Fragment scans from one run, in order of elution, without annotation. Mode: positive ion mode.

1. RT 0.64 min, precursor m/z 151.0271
66.0193 <336>
67.0167 <76>
68.0154 <35>
68.9818 <999>
69.9829 <107>
70.9823 <105>
82.0148 <185>
84.0129 <38>
86.9915 <260>
87.9953 <31>
96.9892 <94>
100.0278 <31>
105.0011 <41>
110.0085 <515>
111.0088 <116>
112.0058 <82>
128.0186 <296>
129.0169 <50>

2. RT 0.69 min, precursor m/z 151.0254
66.0184 <291>
67.0191 <52>
68.0160 <59>
68.9816 <999>
69.9825 <159>
70.9799 <77>
82.0127 <212>
84.0099 <44>
86.9916 <196>
87.9928 <31>
96.9887 <129>
100.0253 <48>
110.0089 <488>
111.0090 <82>
112.0060 <47>
128.0201 <217>
130.0162 <46>

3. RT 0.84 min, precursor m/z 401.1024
137.0503 <60>
177.0239 <62>
203.0536 <122>
205.0673 <280>
217.0649 <68>
219.0481 <78>
219.0814 <178>
399.1034 <55>
401.1056 <999>

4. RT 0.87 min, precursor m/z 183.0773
69.0334 <999>
71.0485 <57>
73.0264 <56>
83.0499 <153>
85.0271 <249>
91.0531 <106>
99.0406 <62>
107.0519 <43>
111.0407 <47>
119.0565 <44>
123.0478 <45>
136.0732 <109>

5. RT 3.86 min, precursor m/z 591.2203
85.0285 <311>
91.0388 <80>
97.0288 <60>
127.0385 <145>
145.0498 <852>
146.0545 <62>
163.0598 <999>
164.0648 <78>
296.1121 <68>
325.1125 <120>

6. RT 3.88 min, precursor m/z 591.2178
85.0290 <288>
91.0382 <89>
97.0277 <43>
127.0376 <145>
145.0489 <826>
146.0534 <55>
163.0603 <999>
164.0658 <61>
296.1118 <59>
325.1165 <127>

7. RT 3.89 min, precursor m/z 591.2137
85.0268 <301>
91.0393 <56>
97.0276 <59>
127.0381 <151>
145.0498 <764>
146.0540 <53>
163.0597 <999>
164.0629 <71>
296.1112 <59>
325.1145 <120>
458.1814 <34>

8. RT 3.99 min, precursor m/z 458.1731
61.0290 <35>
69.0321 <57>
85.0281 <878>
86.0269 <52>
91.0399 <145>
97.0278 <129>
99.0450 <44>
103.0385 <36>
109.0281 <82>
127.0382 <412>
134.0570 <36>
145.0499 <999>
146.0565 <65>
147.0512 <42>
152.0776 <36>
158.0600 <87>
159.0627 <34>
162.0794 <34>
163.0597 <580>
164.0654 <36>
176.0739 <46>
190.0759 <34>
278.0964 <84>
296.1132 <802>
297.1160 <178>
297.1912 <36>
298.1128 <38>
326.1318 <40>

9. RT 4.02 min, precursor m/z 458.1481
69.0362 <62>
73.0262 <45>
81.0335 <56>
85.0281 <999>
86.0331 <79>
91.0380 <175>
97.0282 <134>
109.0281 <79>
115.0385 <76>
127.0395 <558>
128.0434 <62>
131.0387 <51>
134.0609 <122>
145.0494 <945>
146.0525 <129>
158.0571 <152>
162.0576 <57>
163.0587 <669>
176.0695 <85>
193.7849 <69>
261.1204 <47>
278.0967 <80>
296.1121 <850>
297.1178 <167>
298.1191 <49>
298.1474 <53>
325.1101 <52>
441.2531 <46>

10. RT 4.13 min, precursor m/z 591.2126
85.0283 <292>
97.0285 <61>
127.0379 <190>
145.0495 <870>
146.0514 <72>
163.0600 <999>
164.0630 <61>
296.1129 <49>
325.1155 <143>

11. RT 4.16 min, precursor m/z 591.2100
85.0281 <302>
91.0403 <62>
97.0286 <37>
127.0387 <141>
145.0500 <845>
146.0546 <56>
163.0600 <999>
164.0630 <61>
296.1147 <53>
325.1107 <167>

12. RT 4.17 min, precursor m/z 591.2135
85.0281 <265>
91.0406 <57>
97.0288 <49>
109.0279 <31>
127.0387 <158>
145.0495 <825>
146.0510 <63>
163.0602 <999>
164.0636 <72>
296.1126 <61>
325.1125 <171>

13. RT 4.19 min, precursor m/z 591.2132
85.0282 <320>
91.0392 <68>
97.0294 <37>
127.0394 <148>
145.0494 <939>
146.0542 <59>
163.0604 <999>
164.0625 <80>
296.1125 <80>
325.1150 <133>

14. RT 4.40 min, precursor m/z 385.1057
85.0341 <60>
87.0112 <87>
97.0278 <132>
99.0413 <51>
109.0270 <90>
127.0400 <113>
128.0370 <55>
137.0606 <999>
138.0643 <95>
159.0265 <80>
163.0359 <122>
207.1386 <49>

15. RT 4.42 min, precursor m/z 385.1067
69.0316 <34>
85.0263 <99>
97.0278 <77>
99.0459 <42>
105.0140 <38>
109.0251 <54>
127.0397 <146>
137.0593 <999>
138.0630 <162>
159.0256 <110>
163.0392 <88>
207.1680 <39>

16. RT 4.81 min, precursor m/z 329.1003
77.0367 <48>
79.0519 <31>
103.0526 <101>
107.0477 <93>
131.0480 <999>
132.0531 <126>
135.0443 <271>
136.0462 <60>
153.0576 <47>
163.0391 <206>
164.0444 <31>
181.0505 <50>
329.0982 <36>

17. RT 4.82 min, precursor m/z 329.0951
79.0550 <49>
103.0524 <98>
104.0588 <31>
107.0490 <126>
131.0482 <999>
132.0516 <76>
135.0444 <312>
163.0374 <208>
163.0971 <34>
181.0529 <31>

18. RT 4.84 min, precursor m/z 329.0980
103.0544 <131>
107.0499 <145>
131.0492 <999>
132.0517 <106>
135.0447 <313>
136.0468 <34>
163.0396 <185>
329.0934 <37>

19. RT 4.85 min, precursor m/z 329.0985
77.0380 <37>
79.0548 <33>
103.0541 <158>
107.0491 <97>
131.0488 <999>
132.0516 <64>
135.0439 <308>
136.0423 <32>
163.0390 <106>

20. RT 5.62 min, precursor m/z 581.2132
133.0673 <35>
161.0612 <245>
167.0693 <160>
177.0536 <35>
182.0999 <36>
191.0701 <58>
193.0864 <999>
194.0876 <153>
209.0816 <289>
211.0894 <46>
372.1537 <37>
387.1419 <50>
403.1635 <46>
404.1671 <55>
417.1694 <45>
579.2000 <39>

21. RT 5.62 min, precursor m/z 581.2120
161.0610 <305>
167.0694 <201>
177.0577 <61>
181.0854 <114>
182.0924 <49>
191.0743 <50>
193.0856 <999>
194.0918 <131>
209.0799 <219>
217.0932 <46>
247.1114 <54>
387.1658 <95>
403.1726 <61>
417.1695 <61>
579.2058 <121>

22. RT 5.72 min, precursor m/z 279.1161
79.0538 <166>
91.0537 <223>
97.0285 <999>
105.0699 <333>
107.0838 <178>
117.0693 <244>
118.0766 <389>
119.0850 <497>
121.0638 <263>
131.0852 <195>
135.0794 <257>
143.0851 <150>
145.0656 <341>
146.0722 <813>
147.0800 <164>
149.0585 <189>
154.0779 <202>
156.0904 <191>
159.0786 <151>
159.1160 <197>
163.0742 <300>
164.0838 <264>
165.0868 <154>
169.1018 <476>
187.1122 <236>
197.0949 <464>
215.1072 <197>
225.0899 <252>

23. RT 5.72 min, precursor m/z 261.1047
77.0382 <122>
79.0533 <149>
91.0567 <261>
93.0693 <167>
97.0301 <234>
105.0725 <428>
107.0480 <122>
107.0881 <131>
117.0693 <391>
118.0790 <431>
119.0846 <559>
121.0657 <155>
128.0592 <152>
129.0682 <118>
131.0466 <122>
131.0832 <214>
135.0796 <152>
141.0682 <148>
143.0844 <155>
145.0649 <328>
146.0723 <999>
149.0629 <173>
154.0800 <145>
156.0921 <174>
157.0974 <159>
159.1114 <119>
169.1005 <426>
197.0937 <221>

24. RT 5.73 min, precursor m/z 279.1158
79.0547 <179>
91.0536 <223>
93.0695 <195>
97.0281 <995>
105.0696 <505>
107.0852 <172>
117.0700 <324>
118.0775 <358>
119.0857 <545>
121.0650 <224>
131.0847 <151>
135.0799 <281>
143.0846 <198>
145.0645 <418>
146.0718 <999>
147.0775 <246>
149.0595 <244>
156.0948 <164>
159.0784 <170>
159.1166 <170>
163.0742 <349>
164.0815 <333>
169.1004 <729>
173.0958 <149>
187.1103 <294>
197.0955 <596>
215.1072 <299>
225.0905 <274>

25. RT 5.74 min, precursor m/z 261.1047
91.0552 <305>
93.0691 <185>
97.0273 <249>
103.0539 <95>
105.0681 <378>
107.0485 <105>
117.0691 <336>
118.0762 <345>
119.0867 <402>
121.0627 <100>
129.0720 <120>
131.0523 <135>
131.0827 <118>
135.0800 <102>
141.0748 <144>
143.0830 <141>
145.0639 <291>
146.0726 <999>
147.0761 <187>
149.0585 <212>
154.0792 <227>
156.0953 <201>
163.0758 <174>
164.0835 <144>
169.1037 <319>
182.0699 <119>
197.0944 <208>
225.0915 <118>

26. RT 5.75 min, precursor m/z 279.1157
79.0531 <168>
91.0539 <230>
93.0702 <175>
97.0283 <974>
105.0708 <354>
107.0844 <216>
117.0684 <309>
118.0771 <327>
119.0852 <561>
121.0649 <225>
135.0793 <326>
143.0849 <210>
145.0641 <387>
146.0723 <999>
147.0789 <229>
149.0587 <185>
156.0923 <177>
159.0782 <159>
159.1158 <229>
163.0755 <370>
164.0829 <287>
165.0887 <159>
169.1008 <739>
171.1152 <165>
187.1109 <219>
197.0973 <505>
215.1065 <210>
225.0914 <212>

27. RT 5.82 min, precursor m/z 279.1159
79.0540 <164>
91.0540 <261>
93.0694 <207>
97.0280 <999>
105.0696 <398>
107.0853 <203>
117.0691 <329>
118.0769 <321>
119.0847 <530>
121.0648 <264>
131.0846 <169>
133.0648 <176>
135.0806 <275>
143.0851 <177>
145.0647 <414>
146.0726 <965>
147.0784 <224>
149.0596 <208>
156.0939 <172>
159.0794 <186>
159.1169 <209>
163.0756 <352>
164.0811 <275>
165.0898 <170>
169.1008 <698>
187.1116 <189>
197.0961 <498>
225.0910 <178>

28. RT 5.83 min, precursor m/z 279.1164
79.0536 <184>
91.0533 <201>
93.0706 <169>
97.0284 <999>
105.0698 <434>
107.0848 <206>
117.0687 <341>
118.0777 <304>
119.0853 <523>
121.0657 <246>
135.0803 <241>
143.0849 <181>
145.0643 <369>
146.0725 <988>
147.0794 <218>
149.0593 <186>
154.0768 <167>
156.0931 <171>
159.1146 <221>
163.0765 <294>
164.0832 <276>
165.0879 <170>
169.1009 <693>
182.0722 <161>
187.1111 <155>
197.0960 <538>
215.1055 <251>
225.0885 <196>

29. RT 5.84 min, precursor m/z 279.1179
79.0537 <170>
91.0545 <224>
97.0281 <999>
105.0701 <441>
107.0859 <203>
117.0699 <374>
118.0778 <365>
119.0850 <541>
121.0647 <233>
131.0851 <147>
135.0797 <271>
143.0845 <234>
145.0643 <405>
146.0724 <902>
147.0788 <220>
149.0592 <182>
154.0770 <166>
156.0919 <199>
159.0809 <155>
159.1170 <196>
163.0756 <312>
164.0806 <323>
169.1014 <568>
182.0717 <163>
187.1108 <202>
197.0972 <505>
215.1059 <272>
225.0923 <192>

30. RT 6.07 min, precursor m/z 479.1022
161.0539 <37>
163.0376 <999>
164.0440 <99>
181.0484 <106>
317.0652 <984>
318.0656 <164>
325.0933 <189>
326.0919 <42>

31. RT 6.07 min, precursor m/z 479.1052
97.0342 <53>
161.0673 <54>
163.0387 <695>
164.0412 <149>
175.0963 <48>
181.0479 <55>
317.0638 <999>
318.0716 <127>
319.0677 <62>
325.0910 <200>
326.0989 <65>
464.1596 <42>
472.8017 <42>

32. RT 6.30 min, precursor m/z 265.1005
115.0549 <102>
116.0583 <72>
117.0703 <333>
118.0701 <60>
121.0992 <62>
145.0644 <891>
146.0625 <123>
147.0791 <161>
155.0580 <81>
156.0621 <76>
159.0844 <59>
160.0545 <75>
173.0585 <999>
174.0686 <115>
175.0709 <90>
190.0631 <251>
203.0750 <147>
205.0832 <286>
206.0951 <62>
217.0849 <561>

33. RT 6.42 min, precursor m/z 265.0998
102.0479 <57>
103.0564 <73>
115.0561 <69>
116.0586 <71>
117.0699 <419>
118.0719 <93>
129.0697 <57>
143.0520 <54>
145.0653 <804>
146.0693 <86>
147.0802 <62>
155.0609 <178>
156.0572 <83>
157.0654 <79>
173.0603 <999>
174.0599 <215>
175.0667 <84>
190.0638 <517>
191.0668 <99>
202.0607 <124>
203.0697 <99>
205.0875 <326>
217.0842 <739>
218.0844 <116>

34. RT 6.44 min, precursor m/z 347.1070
77.0367 <38>
79.0545 <35>
103.0544 <65>
107.0476 <98>
131.0488 <999>
132.0510 <128>
135.0417 <66>
149.0594 <48>
163.0394 <147>
181.0549 <50>
304.8025 <30>

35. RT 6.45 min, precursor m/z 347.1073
79.0533 <79>
103.0535 <101>
107.0505 <101>
131.0489 <999>
132.0512 <136>
135.0404 <108>
136.0446 <33>
163.0386 <117>

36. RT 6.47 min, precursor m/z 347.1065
79.0548 <68>
103.0519 <123>
107.0474 <120>
131.0490 <999>
132.0528 <72>
135.0456 <81>
149.0570 <32>
163.0388 <155>

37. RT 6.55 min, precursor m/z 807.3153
167.0735 <103>
175.0764 <60>
205.0845 <393>
206.0824 <67>
217.0859 <60>
235.0971 <443>
236.1071 <97>
265.1078 <999>
266.1152 <270>
266.2423 <51>
350.3562 <55>
371.1539 <96>
373.1610 <52>
383.1387 <91>
401.1590 <249>
402.1625 <90>
629.3649 <53>

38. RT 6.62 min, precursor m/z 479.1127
85.0296 <198>
91.0388 <40>
97.0257 <57>
105.0306 <74>
127.0377 <44>
127.0618 <43>
163.0379 <52>
317.0672 <999>
318.0617 <181>

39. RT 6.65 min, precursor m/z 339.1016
69.0325 <61>
85.0259 <57>
97.0308 <45>
99.0438 <42>
145.0284 <422>
146.0299 <75>
177.0557 <999>
178.0567 <130>
195.0612 <37>

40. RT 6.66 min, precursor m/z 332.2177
81.0666 <37>
93.0742 <37>
120.0804 <78>
123.1191 <37>
129.0703 <46>
163.0791 <41>
167.0751 <62>
192.0961 <36>
226.1816 <37>
314.2043 <105>
332.2216 <999>

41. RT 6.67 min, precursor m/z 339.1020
69.0327 <30>
85.0268 <38>
97.0293 <50>
117.0327 <32>
145.0291 <239>
146.0311 <30>
149.0629 <36>
177.0538 <999>
178.0572 <117>

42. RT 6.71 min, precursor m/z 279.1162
79.0562 <153>
81.0709 <186>
91.0553 <201>
93.0685 <191>
97.0283 <999>
105.0686 <348>
117.0711 <263>
118.0767 <203>
119.0853 <410>
121.0634 <200>
131.0852 <220>
133.0648 <141>
143.0880 <160>
145.0615 <282>
145.1006 <160>
146.0705 <402>
147.0799 <508>
149.0585 <145>
154.0778 <184>
157.1006 <191>
159.1160 <259>
163.0754 <190>
169.1015 <570>
171.1166 <182>
173.0948 <165>
187.1069 <193>
197.0976 <417>
243.1030 <178>

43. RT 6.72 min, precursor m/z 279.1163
79.0520 <199>
91.0542 <201>
93.0691 <157>
97.0285 <999>
105.0707 <285>
109.0624 <122>
117.0690 <168>
118.0782 <130>
119.0856 <311>
121.0637 <264>
131.0837 <254>
135.0788 <121>
137.0602 <127>
143.0862 <134>
145.0671 <131>
146.0719 <332>
147.0800 <414>
149.0568 <113>
154.0774 <133>
159.1181 <199>
165.0880 <185>
169.1010 <472>
170.1015 <121>
187.1113 <270>
197.0955 <371>
215.1039 <218>
225.0884 <179>
243.0997 <123>

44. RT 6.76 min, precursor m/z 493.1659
145.0248 <44>
177.0549 <999>
178.0592 <131>
321.0870 <34>
339.1076 <269>
340.1119 <60>

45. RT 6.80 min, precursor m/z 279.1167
79.0551 <178>
91.0535 <355>
93.0682 <157>
97.0280 <999>
105.0684 <360>
109.0624 <153>
117.0713 <160>
118.0765 <236>
119.0855 <269>
121.0627 <182>
131.0859 <180>
133.0699 <154>
135.0804 <178>
137.0581 <145>
141.0670 <124>
145.0647 <157>
146.0719 <337>
147.0794 <414>
156.0959 <140>
159.0801 <193>
159.1161 <148>
163.0729 <189>
169.1006 <485>
173.0962 <137>
182.0689 <146>
187.1091 <196>
197.0968 <427>
215.1045 <336>

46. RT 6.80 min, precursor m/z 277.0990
79.0532 <103>
91.0534 <271>
93.0693 <246>
97.0270 <999>
105.0708 <215>
107.0852 <115>
117.0709 <246>
118.0764 <167>
119.0844 <342>
121.0637 <213>
131.0850 <161>
133.0638 <110>
135.0823 <121>
141.0682 <186>
143.0857 <145>
145.0643 <202>
146.0712 <314>
147.0797 <247>
154.0791 <116>
159.1155 <169>
163.0757 <98>
169.1039 <233>
187.1143 <179>
197.0945 <293>
213.0931 <148>
215.1113 <110>
225.0881 <134>
243.1031 <154>

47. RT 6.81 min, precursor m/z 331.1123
81.0687 <133>
91.0545 <107>
103.0496 <94>
109.0618 <91>
119.0484 <91>
123.1151 <48>
131.0500 <999>
137.0574 <77>
138.0535 <63>
165.0547 <59>
177.0470 <43>
192.1156 <48>
253.1749 <43>
314.2133 <50>

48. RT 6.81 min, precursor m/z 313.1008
67.0560 <48>
81.0726 <79>
91.0551 <161>
103.0579 <217>
109.0711 <62>
117.0681 <49>
119.0459 <85>
131.0493 <999>
132.0526 <83>
137.0602 <59>
147.1115 <122>
149.0915 <72>

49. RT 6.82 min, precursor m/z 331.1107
79.0513 <39>
81.0690 <115>
91.0554 <116>
103.0578 <95>
104.0572 <40>
119.0483 <81>
131.0491 <999>
132.0558 <113>
135.1176 <45>
137.0613 <77>
165.0530 <87>

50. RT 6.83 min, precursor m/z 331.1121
81.0722 <96>
91.0557 <61>
95.0477 <54>
103.0527 <107>
109.0628 <122>
119.0466 <63>
123.0418 <40>
131.0486 <999>
132.0516 <98>
137.0616 <51>
165.0521 <109>
174.1215 <30>

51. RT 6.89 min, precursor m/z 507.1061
67.0341 <30>
107.0539 <33>
131.0473 <118>
177.0588 <31>
207.0680 <54>
318.1755 <31>
331.0821 <999>
332.0837 <226>
333.0974 <33>
507.1090 <41>

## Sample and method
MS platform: micrOTOF-Q II
Study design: Leaf extracts of 291 species and subspecies of the plant tribe Myoporeae, mainly Eremophila, were profiled by untargeted LC-MS/MS to build a molecular network of chemical diversity. Samples are grouped by phylogenetic clade, leaf traits, pollination, distribution and traditional use. Pooled QC samples are included.
Run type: pooled QC
Title: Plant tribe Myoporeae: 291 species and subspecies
